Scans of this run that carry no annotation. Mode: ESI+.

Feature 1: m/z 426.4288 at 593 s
• 116.069 47
• 172.170 44
• 172.208 47
• 173.188 31
• 200.206 37
• 200.239 60
• 201.212 31
• 224.229 35
• 228.250 49
• 241.262 30
• 256.274 34
• 267.283 52
• 282.314 33
• 284.298 36
• 296.294 59
• 296.325 31
• 298.312 60
• 300.326 34
• 308.324 32
• 314.311 43
• 316.311 38
• 336.364 89
• 337.361 33
• 338.377 159
• 352.356 176
• 354.372 219
• 355.372 35
• 364.393 52
• 370.368 107
• 392.380 53
• 394.398 53
• 424.271 31
• 424.413 193
• 424.448 619
• 424.484 999

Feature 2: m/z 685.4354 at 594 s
• 178.008 24
• 307.256 111
• 393.299 29
• 423.205 55
• 539.428 23
• 547.264 24
• 573.320 26
• 616.433 38
• 616.527 737
• 617.522 282
• 618.540 95
• 629.356 98
• 630.371 33
• 631.349 29
• 638.503 28
• 685.430 999

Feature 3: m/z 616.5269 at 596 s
• 164.019 18
• 177.118 18
• 209.078 13
• 211.095 21
• 234.189 13
• 301.213 29
• 301.244 13
• 312.363 13
• 315.188 13
• 323.188 16
• 330.321 16
• 470.420 15
• 479.378 13
• 541.437 13
• 592.660 17
• 612.408 14
• 613.521 18
• 613.565 19
• 614.480 26
• 616.528 999

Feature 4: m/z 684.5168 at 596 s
• 300.304 39
• 356.255 58
• 614.530 31
• 616.527 999
• 617.535 288
• 618.546 103
• 629.378 157
• 630.381 72
• 631.383 40
• 638.495 36

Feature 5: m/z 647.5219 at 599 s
• 107.090 9
• 203.061 10
• 259.153 7
• 272.311 7
• 277.223 7
• 291.173 7
• 308.108 7
• 323.196 16
• 324.213 8
• 335.241 7
• 340.396 14
• 341.392 10
• 344.023 7
• 362.361 7
• 366.390 7
• 479.321 20
• 520.375 7
• 591.357 12
• 644.498 10
• 644.576 7
• 647.521 999

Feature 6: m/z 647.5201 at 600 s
• 110.107 19
• 111.116 23
• 121.106 34
• 158.962 15
• 193.131 15
• 207.101 22
• 224.093 17
• 230.142 15
• 276.136 19
• 284.288 28
• 286.318 15
• 324.328 20
• 328.357 15
• 338.372 24
• 340.399 27
• 393.259 18
• 411.225 17
• 479.323 32
• 535.308 19
• 591.407 31
• 614.542 18
• 632.664 22
• 644.573 15
• 645.422 15
• 645.525 18
• 645.627 20
• 647.521 999

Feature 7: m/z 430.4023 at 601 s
• 112.110 51
• 130.122 42
• 133.103 70
• 135.121 41
• 147.114 29
• 148.122 32
• 149.132 39
• 157.107 31
• 162.131 36
• 181.085 33
• 189.157 29
• 193.123 31
• 200.230 31
• 217.191 40
• 254.280 52
• 266.286 35
• 268.276 32
• 276.227 32
• 280.302 52
• 282.307 40
• 300.308 34
• 336.359 88
• 338.377 39
• 354.374 126
• 355.373 92
• 371.371 27
• 382.402 51
• 385.158 31
• 409.454 26
• 413.398 33
• 428.425 58
• 430.403 999

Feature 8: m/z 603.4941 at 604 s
• 323.335 6
• 435.305 6
• 603.499 999

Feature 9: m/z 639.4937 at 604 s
• 97.097 18
• 122.102 24
• 124.120 18
• 125.094 17
• 137.133 24
• 140.150 18
• 147.123 22
• 151.105 18
• 184.215 19
• 215.167 17
• 223.152 20
• 241.225 19
• 270.316 19
• 282.326 17
• 296.334 20
• 298.305 28
• 300.316 18
• 303.232 39
• 307.264 37
• 310.304 25
• 311.296 26
• 316.316 17
• 323.327 19
• 337.270 192
• 338.277 50
• 344.350 24
• 359.259 65
• 366.415 19
• 410.440 21
• 569.452 21
• 618.641 18
• 619.615 17
• 636.699 130
• 637.494 18
• 637.686 41
• 639.493 999

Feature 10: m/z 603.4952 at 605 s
• 602.540 7
• 603.328 5
• 603.495 999

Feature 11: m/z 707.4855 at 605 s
• 124.086 77
• 139.963 44
• 166.044 53
• 194.108 44
• 205.204 44
• 215.147 53
• 249.218 47
• 281.137 53
• 300.323 142
• 305.019 44
• 320.211 46
• 331.235 49
• 337.271 155
• 359.267 73
• 378.400 49
• 393.333 47
• 397.355 49
• 403.240 50
• 409.289 49
• 425.316 67
• 449.313 65
• 495.255 65
• 537.322 77
• 549.337 46
• 551.331 49
• 607.380 59
• 608.400 60
• 611.497 55
• 620.452 45
• 639.499 999
• 640.495 465
• 641.497 62
• 663.444 70
• 665.463 45
• 676.510 59
• 704.825 51

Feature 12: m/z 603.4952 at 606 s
• 207.092 8
• 267.262 9
• 284.338 10
• 323.330 5
• 435.300 12
• 601.482 19
• 601.524 14
• 603.494 999

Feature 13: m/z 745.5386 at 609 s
• 247.127 58
• 335.217 115
• 433.306 999
• 434.308 294
• 435.312 57
• 492.319 107
• 493.325 44
• 505.324 69
• 616.434 33
• 657.448 290
• 658.450 124
• 728.529 37
• 745.539 80

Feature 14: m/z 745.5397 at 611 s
• 206.128 45
• 307.166 38
• 317.206 33
• 335.216 118
• 378.328 81
• 389.252 34
• 433.306 999
• 434.312 279
• 435.314 98
• 491.310 82
• 492.320 188
• 493.327 90
• 505.331 205
• 506.328 65
• 507.335 38
• 519.340 81
• 524.318 59
• 561.388 64
• 562.396 41
• 598.429 32
• 615.438 91
• 616.446 544
• 617.446 147
• 618.441 49
• 633.468 43
• 657.449 91
• 658.449 37
• 685.430 61
• 745.540 120

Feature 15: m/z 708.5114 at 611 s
• 439.202 172
• 440.205 51
• 495.264 912
• 496.269 266
• 497.272 53
• 551.328 999
• 552.331 353
• 553.335 75
• 607.390 814
• 608.395 333
• 609.398 79
• 663.454 447
• 664.456 215
• 665.461 48

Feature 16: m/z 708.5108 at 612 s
• 439.202 177
• 440.207 43
• 495.264 952
• 496.267 321
• 497.272 51
• 551.327 999
• 552.331 355
• 553.333 76
• 607.389 855
• 608.392 346
• 609.398 78
• 663.453 465
• 664.455 221
• 665.463 43

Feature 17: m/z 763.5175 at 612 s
• 97.078 60
• 98.072 57
• 101.072 999
• 102.076 104
• 102.129 621
• 103.133 31

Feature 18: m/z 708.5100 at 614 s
• 439.200 205
• 440.201 54
• 495.264 879
• 496.268 320
• 497.274 31
• 551.327 999
• 552.332 411
• 553.341 108
• 607.389 866
• 608.391 334
• 609.402 78
• 663.457 419
• 664.452 189
• 665.448 31

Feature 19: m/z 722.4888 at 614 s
• 439.204 88
• 440.205 32
• 495.264 601
• 496.269 152
• 497.274 43
• 551.328 477
• 552.330 166
• 607.390 413
• 608.394 142
• 663.451 163
• 664.458 83
• 685.435 999
• 686.445 40

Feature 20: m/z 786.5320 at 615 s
• 122.099 37
• 123.092 118
• 124.088 999
• 125.085 185
• 184.077 38
• 495.269 258
• 496.265 63
• 551.325 221
• 552.332 119
• 607.388 173
• 608.394 91
• 663.457 93
• 664.457 52

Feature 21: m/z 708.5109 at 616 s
• 439.201 152
• 440.207 52
• 495.265 854
• 496.267 242
• 497.270 45
• 551.328 999
• 552.330 340
• 553.331 89
• 607.390 882
• 608.394 330
• 609.400 81
• 663.453 487
• 664.458 213
• 665.459 56

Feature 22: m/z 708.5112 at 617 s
• 439.203 174
• 440.204 46
• 495.266 999
• 496.270 283
• 497.271 49
• 551.328 923
• 552.331 349
• 553.335 59
• 607.391 740
• 608.395 282
• 609.398 65
• 663.455 380
• 664.459 197
• 665.460 44

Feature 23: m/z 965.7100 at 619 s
• 207.101 197
• 317.209 117
• 335.215 136
• 336.225 157
• 445.257 106
• 525.357 348
• 527.293 102
• 584.363 147
• 600.428 109
• 601.374 119
• 653.476 133
• 654.440 109
• 667.444 255
• 669.476 224
• 670.484 119
• 685.466 476
• 686.463 202
• 697.470 114
• 698.467 161
• 707.499 164
• 708.487 184
• 725.494 550
• 726.489 310
• 737.491 113
• 738.498 125
• 749.504 999
• 750.506 397
• 765.491 141
• 819.579 572
• 820.601 231
• 837.586 945
• 838.592 461
• 839.596 202
• 877.615 348
• 878.626 245
• 965.722 285

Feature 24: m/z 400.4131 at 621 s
• 97.097 40
• 100.114 53
• 172.052 40
• 189.008 35
• 213.241 50
• 252.082 37
• 254.286 47
• 269.300 38
• 282.316 999
• 283.315 108
• 284.330 218
• 285.335 65
• 296.335 69
• 300.327 195
• 324.354 38
• 344.351 420
• 345.355 95
• 368.389 42

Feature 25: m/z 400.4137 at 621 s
• 142.165 38
• 251.130 37
• 282.318 999
• 283.319 239
• 284.329 263
• 285.337 32
• 300.331 169
• 344.351 357
• 345.356 100
• 398.385 31
• 398.471 54

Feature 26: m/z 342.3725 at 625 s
• 100.115 44
• 133.979 44
• 170.188 90
• 198.228 42
• 206.010 136
• 212.244 53
• 216.250 51
• 240.265 147
• 254.285 999
• 255.290 239
• 256.305 118
• 272.294 233
• 273.302 88
• 273.330 53
• 282.314 379
• 283.316 103
• 284.333 64
• 311.350 50
• 340.391 476

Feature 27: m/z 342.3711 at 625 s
• 97.098 32
• 99.111 32
• 142.157 65
• 156.169 48
• 169.996 31
• 170.190 49
• 212.239 57
• 216.234 42
• 227.255 31
• 240.264 55
• 247.081 31
• 254.283 999
• 255.288 325
• 256.295 137
• 268.301 30
• 272.293 411
• 273.296 191
• 282.314 245
• 283.295 31
• 283.318 35
• 296.333 70
• 298.343 71
• 310.345 139
• 340.392 472
• 342.370 138

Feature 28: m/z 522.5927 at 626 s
• 121.953 13
• 228.270 13
• 234.133 14
• 242.282 17
• 254.286 25
• 257.308 16
• 268.299 64
• 270.315 58
• 271.314 18
• 282.316 64
• 296.333 27
• 298.306 13
• 301.295 12
• 310.345 18
• 324.365 17
• 328.355 43
• 330.991 18
• 352.391 15
• 394.193 13
• 463.170 15
• 475.953 14
• 483.010 18
• 506.563 27
• 520.578 111
• 522.595 999

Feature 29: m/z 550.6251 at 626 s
• 100.080 18
• 123.119 19
• 151.088 20
• 223.096 23
• 231.142 17
• 240.261 19
• 267.267 459
• 268.266 125
• 268.298 72
• 270.275 25
• 270.314 74
• 277.137 20
• 284.326 81
• 294.311 28
• 295.320 18
• 296.329 361
• 297.334 56
• 298.344 79
• 300.323 96
• 310.307 19
• 330.985 18
• 339.279 19
• 349.202 26
• 353.351 20
• 532.536 22
• 534.594 78
• 535.571 23
• 548.334 19
• 548.557 29
• 548.600 116
• 550.624 999

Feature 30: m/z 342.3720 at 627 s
• 100.114 71
• 198.218 64
• 226.252 40
• 240.263 53
• 254.281 999
• 255.286 251
• 256.298 79
• 272.293 632
• 273.293 115
• 282.316 153
• 283.318 46
• 298.346 43
• 310.348 123
• 311.350 36
• 340.392 241
• 342.373 145

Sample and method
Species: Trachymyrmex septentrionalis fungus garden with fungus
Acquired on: maXis
Study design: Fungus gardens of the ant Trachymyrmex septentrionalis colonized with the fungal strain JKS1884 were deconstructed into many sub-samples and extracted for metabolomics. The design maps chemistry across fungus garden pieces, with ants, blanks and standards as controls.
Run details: extract: dichloromethane-methanol 2:1; strain: JKS1884; method: C18 reverse phase, ESI positive, maXis Q-TOF; material: fungus garden
Project: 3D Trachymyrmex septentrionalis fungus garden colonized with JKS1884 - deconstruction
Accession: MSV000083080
